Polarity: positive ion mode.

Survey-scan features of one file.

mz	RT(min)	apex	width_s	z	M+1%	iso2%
421.233	8.17	2.3e3	11	-	-	-
889.524	8.17	5.2e3	40	1	46	-
559.411	8.17	2.9e3	3	-	-	-
236.073	8.18	5.5e3	33	-	-	-
554.462	8.18	4.7e3	3	1	32	-
835.602	8.18	3.8e3	11	-	-	-
280.095	8.18	3.0e3	3	-	-	-
868.551	8.18	2.6e3	3	-	-	-
915.531	8.18	2.3e3	2	-	-	-
651.564	8.19	5.1e3	3	1	38	-
718.572	8.19	2.7e3	43	-	-	-
194.153	8.19	1.5e4	84	-	-	-
383.203	8.19	8.6e3	26	-	-	-
236.070	8.20	4.9e3	2	-	-	-
515.389	8.20	4.0e3	2	-	-	-
510.434	8.20	3.6e3	3	1	29	-
421.229	8.20	2.3e3	4	-	-	-
512.502	8.20	7.8e3	4	-	-	-
354.284	8.20	6.4e3	68	1	24	-
133.063	8.20	2.1e3	5	-	-	-
766.546	8.21	5.4e3	1	-	-	-
719.626	8.21	4.0e3	4	1	56	-
513.504	8.22	2.4e3	4	-	-	-
354.284	8.22	6.4e3	68	-	-	-
516.389	8.22	4.3e3	23	-	-	-
718.546	8.22	2.6e3	8	-	-	-
272.149	8.22	2.1e3	3	-	-	-
772.608	8.23	2.4e3	5	-	-	-
359.241	8.23	6.4e3	59	1	19	-
230.141	8.23	2.8e3	12	-	-	-
496.374	8.23	2.6e3	3	-	-	-
139.096	8.23	2.1e3	25	-	-	-
399.250	8.24	2.6e3	36	-	-	-
515.357	8.24	2.4e3	22	-	-	-
494.565	8.25	1.5e4	3	1	30	7
220.023	8.25	4.1e3	14	-	-	-
280.098	8.25	3.5e3	2	-	-	-
450.291	8.26	7.5e3	80	-	-	-
384.306	8.26	2.3e3	5	-	-	-
327.200	8.26	2.2e3	7	-	-	-
792.569	8.26	2.2e3	2	-	-	-
560.413	8.26	2.6e3	13	1	59	-
166.107	8.27	5.6e3	3	-	-	-
230.144	8.27	2.6e3	2	-	-	-
133.064	8.27	2.2e3	8	-	-	-
770.498	8.28	2.5e3	8	-	-	-
713.438	8.28	2.1e3	3	-	-	-
247.167	8.29	4.8e3	34	-	-	-
676.546	8.29	3.5e3	6	-	-	-
336.324	8.30	5.1e3	3	-	-	-
568.566	8.30	2.2e3	5	1	42	-
568.428	8.30	6.7e3	3	1	41	14
336.328	8.30	5.5e3	3	-	-	-
217.104	8.31	7.1e3	13	-	-	-
230.141	8.31	2.8e3	2	-	-	-
164.119	8.31	2.7e3	50	-	-	-
245.099	8.31	2.2e3	36	-	-	-
610.578	8.31	1.1e4	3	1	37	7
136.021	8.31	4.9e3	171	-	-	-
220.023	8.31	4.1e3	3	-	-	-
280.098	8.32	3.3e3	6	-	-	-
744.561	8.33	4.5e3	6	-	-	-
149.081	8.34	4.7e3	58	-	-	-
220.026	8.35	4.1e3	3	-	-	-
835.599	8.35	2.4e3	15	-	-	-
229.142	8.35	8.1e3	13	-	-	-
677.550	8.36	2.6e3	3	-	-	-
425.214	8.37	6.1e3	84	-	-	-
312.091	8.37	4.7e3	4	1	19	23
280.095	8.37	3.1e3	8	-	-	-
272.156	8.37	2.3e3	5	-	-	-
235.043	8.37	2.2e3	44	-	-	-
220.023	8.38	4.3e3	2	-	-	-
230.141	8.38	2.5e3	3	-	-	-
341.303	8.38	2.3e3	3	-	-	-
217.104	8.39	7.3e3	4	-	-	-
371.099	8.39	3.2e3	3	1	40	24
677.559	8.39	2.7e3	7	-	-	-
792.581	8.39	2.6e3	7	-	-	-
734.567	8.39	2.4e3	6	-	-	-
633.150	8.39	6.8e3	3	1	55	44
355.068	8.39	3.3e3	3	1	35	-
406.263	8.40	5.6e3	3	-	-	-
768.578	8.42	2.6e3	10	-	-	-
220.026	8.42	4.2e3	2	-	-	-
724.518	8.42	2.4e3	10	-	-	-
299.139	8.43	6.5e3	2	1	21	-
584.258	8.43	2.9e3	2	-	-	-
585.266	8.43	2.6e3	3	1	34	-
218.151	8.43	2.4e3	2	-	-	-
133.064	8.44	2.1e3	3	-	-	-
271.154	8.45	2.2e3	4	-	-	-
261.130	8.46	7.3e3	30	-	-	-
357.137	8.46	6.4e3	87	-	-	-
776.584	8.46	4.3e3	3	1	26	-
607.393	8.46	2.8e3	5	-	-	-
872.532	8.46	2.4e3	7	-	-	-
737.520	8.47	4.5e3	4	1	44	-
737.513	8.47	5.1e3	4	1	39	-
792.578	8.47	2.5e3	2	-	-	-
